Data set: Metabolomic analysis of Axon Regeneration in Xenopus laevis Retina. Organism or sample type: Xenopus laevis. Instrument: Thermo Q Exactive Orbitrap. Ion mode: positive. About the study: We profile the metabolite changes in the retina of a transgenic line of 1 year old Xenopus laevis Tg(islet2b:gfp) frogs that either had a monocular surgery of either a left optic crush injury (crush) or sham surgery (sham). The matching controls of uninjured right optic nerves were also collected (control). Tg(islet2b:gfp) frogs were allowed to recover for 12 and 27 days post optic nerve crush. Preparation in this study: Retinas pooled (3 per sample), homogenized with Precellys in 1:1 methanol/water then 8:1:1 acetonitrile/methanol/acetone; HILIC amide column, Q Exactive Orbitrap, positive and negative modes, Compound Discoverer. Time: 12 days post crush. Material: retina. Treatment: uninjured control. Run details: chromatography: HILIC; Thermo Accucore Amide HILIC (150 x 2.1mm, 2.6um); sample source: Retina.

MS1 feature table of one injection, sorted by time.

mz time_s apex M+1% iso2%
129.1388 149 2.2e5 - -
478.2923 149 2.2e5 - -
493.3130 149 2.1e5 - -
202.1801 149 2.1e5 - -
174.1852 149 2.1e5 - -
230.2478 149 2.1e5 - -
421.3167 149 2.0e5 - -
139.0502 149 2.0e5 - -
453.2090 149 2.0e5 - -
155.1543 149 2.0e5 - -
354.4089 149 2.0e5 - -
273.2617 149 2.0e5 - -
252.1440 149 2.0e5 - -
483.1647 149 2.0e5 - -
188.1645 149 1.9e5 - -
206.1022 149 1.9e5 - -
597.3393 149 1.9e5 - -
174.1489 149 1.9e5 - -
449.2867 149 1.8e5 - -
193.1813 149 1.8e5 - -
172.9797 149 1.8e5 - -
190.1074 149 1.8e5 - -
362.2474 149 1.8e5 - -
553.3132 149 1.7e5 - -
150.1278 149 1.7e5 - -
144.1383 149 1.7e5 - -
437.2350 149 1.7e5 - -
200.2373 149 1.7e5 - -
641.3652 149 1.6e5 50 -
527.2740 149 1.6e5 - -
138.0914 149 1.6e5 - -
537.3390 149 1.6e5 - -
587.2741 149 1.6e5 - -
405.0529 149 1.6e5 - -
742.4484 149 1.6e5 - -
111.0556 149 1.6e5 - -
342.2634 149 1.5e5 - -
122.0966 149 1.5e5 - -
130.0864 149 1.5e5 - -
631.3003 149 1.5e5 - -
675.3268 149 1.5e5 - -
334.2869 149 1.5e5 - -
272.2945 149 1.5e5 - -
497.2352 149 1.5e5 - -
71.0821 149 1.5e5 - -
91.0538 149 1.4e5 - -
254.2841 149 1.4e5 - -
511.0849 149 1.4e5 - -
399.2501 149 1.4e5 - -
180.0587 154 1.5e6 8 -
352.1817 154 1.3e6 24 -
146.1173 154 1.2e6 - -
133.0759 154 8.6e5 10 -
300.2011 154 7.7e5 11 -
344.2271 154 7.5e5 - -
256.1749 154 7.3e5 - -
368.4242 154 4.9e5 28 -
137.0454 154 4.8e5 - -
240.1801 154 4.8e5 - -
336.2365 154 4.6e5 - -
195.1225 154 4.0e5 - -
102.1279 154 3.8e5 - -
320.2886 154 3.2e5 - -
220.0899 154 3.1e5 - -
277.0772 154 2.9e5 - -
284.2062 154 2.7e5 - -
374.3408 154 2.2e5 32 -
296.2426 154 2.2e5 - -
557.1782 154 2.0e5 39 -
429.3716 154 2.0e5 - -
256.2629 154 2.0e5 - -
483.1642 154 2.0e5 31 -
522.3181 154 1.9e5 - -
148.0966 154 1.9e5 - -
166.0721 154 1.9e5 - -
190.0860 154 1.8e5 - -
244.1902 154 1.7e5 - -
322.1347 154 1.6e5 - -
478.2919 154 1.6e5 31 -
195.1489 154 1.6e5 - -
193.1333 154 1.6e5 - -
173.1071 154 1.6e5 - -
179.0635 154 1.5e5 - -
421.3162 154 1.5e5 - -
328.2322 154 1.4e5 - -
123.0790 156 1.5e6 - -
79.9902 156 2.5e5 - -
154.0720 159 1.0e6 - -
84.0578 161 3.6e5 - -
102.1279 163 4.3e5 - -
864.5512 164 1.2e6 51 -
346.3094 164 9.0e5 22 -
300.2008 164 6.6e5 - -
344.2269 164 5.9e5 17 -
388.2529 164 5.7e5 21 -
348.3250 164 5.1e5 - -
298.3459 164 4.6e5 22 -
312.3615 164 4.6e5 25 -
300.2888 164 4.6e5 18 -
432.2791 164 4.3e5 - -
326.3771 164 4.0e5 - -
69.0453 164 3.9e5 - -
774.5411 164 3.8e5 - -
334.3367 164 3.4e5 - -
330.1988 164 3.4e5 - -
92.9456 164 3.4e5 - -
198.0972 164 3.4e5 - -
576.4089 164 3.3e5 - -
867.5707 164 3.3e5 35 -
340.3927 164 3.3e5 35 -
532.3829 164 3.3e5 32 -
476.3052 164 3.0e5 23 -
270.3146 164 2.8e5 - -
488.3568 164 2.6e5 - -
282.1903 164 2.5e5 - -
520.3313 164 2.5e5 24 -
620.4351 164 2.5e5 44 -
460.2679 164 2.2e5 36 -
414.3354 164 2.2e5 36 -
374.2613 164 2.2e5 - -
664.4610 164 2.2e5 - -
242.2835 164 1.9e5 - -
564.3573 164 1.7e5 - -
432.2368 164 1.7e5 - -
342.3357 164 1.7e5 - -
444.3307 164 1.6e5 - -
388.3926 164 1.6e5 - -
93.0571 164 1.6e5 - -
295.0874 164 1.5e5 - -
368.3512 164 1.5e5 - -
708.4873 164 1.5e5 - -
376.3563 164 1.5e5 - -
866.5677 167 6.5e5 - -
84.0578 167 6.1e5 - -
102.1279 167 5.3e5 - -
138.0425 167 4.6e5 - -
748.5255 167 3.8e5 41 -
812.5207 167 3.4e5 - -
159.0274 167 2.7e5 - -
175.0013 167 1.9e5 - -
775.5445 167 1.9e5 - -
93.1696 167 1.9e5 - -
338.2597 167 1.7e5 - -
810.5046 168 2.6e5 - -
273.0835 168 2.3e5 - -
137.0426 172 1.6e5 - -
811.5079 172 1.6e5 - -
166.0719 173 1.1e6 - -
788.5205 174 2.7e5 - -
230.2472 177 2.7e5 - -
122.0811 178 1.6e5 - -
764.5205 179 1.0e6 45 -
790.5361 179 1.0e6 55 -
114.0662 179 8.7e5 - -
792.5525 179 8.6e5 45 13
69.0453 179 5.1e5 - -
102.1279 179 4.9e5 - -
288.2887 179 4.7e5 22 -
195.1222 179 3.6e5 - -
344.2420 179 2.9e5 20 -
762.5048 179 2.6e5 55 -
208.1174 179 2.6e5 - -
388.2404 179 2.4e5 31 -
389.2996 179 2.2e5 - -
316.3201 179 2.2e5 24 -
813.5236 179 2.0e5 - -
814.5369 179 2.0e5 55 -
236.1499 179 2.0e5 - -
111.0553 179 1.9e5 - -
528.3280 179 1.6e5 - -
786.5048 179 1.5e5 - -
318.2912 180 1.3e6 22 -
286.3369 180 1.0e6 - -
228.2680 180 8.2e5 15 -
299.3048 180 6.8e5 - -
286.3095 180 6.0e5 17 -
258.2784 180 4.7e5 - -
766.5370 180 2.8e5 38 -
193.1331 180 2.2e5 - -
148.0964 180 1.9e5 - -
738.5047 180 1.9e5 59 30
314.3406 180 1.7e5 - -
428.3722 180 1.7e5 - -
278.0663 180 1.6e5 - -
97.7281 181 2.0e5 - -
97.8413 182 2.8e5 - -
97.9528 182 1.5e5 - -
72.0813 183 5.8e5 - -
120.0555 183 3.2e5 - -
828.5518 184 3.8e5 - -
156.1379 184 1.8e5 - -
827.5394 184 1.5e5 - -
818.6036 185 5.2e5 51 -
92.5081 185 1.7e5 - -
89.6176 186 8.9e5 - -
124.0823 186 3.8e5 - -
89.6168 186 3.0e5 - -
89.3936 186 2.6e5 - -
837.6068 186 2.0e5 - -
791.5752 186 1.6e5 - -
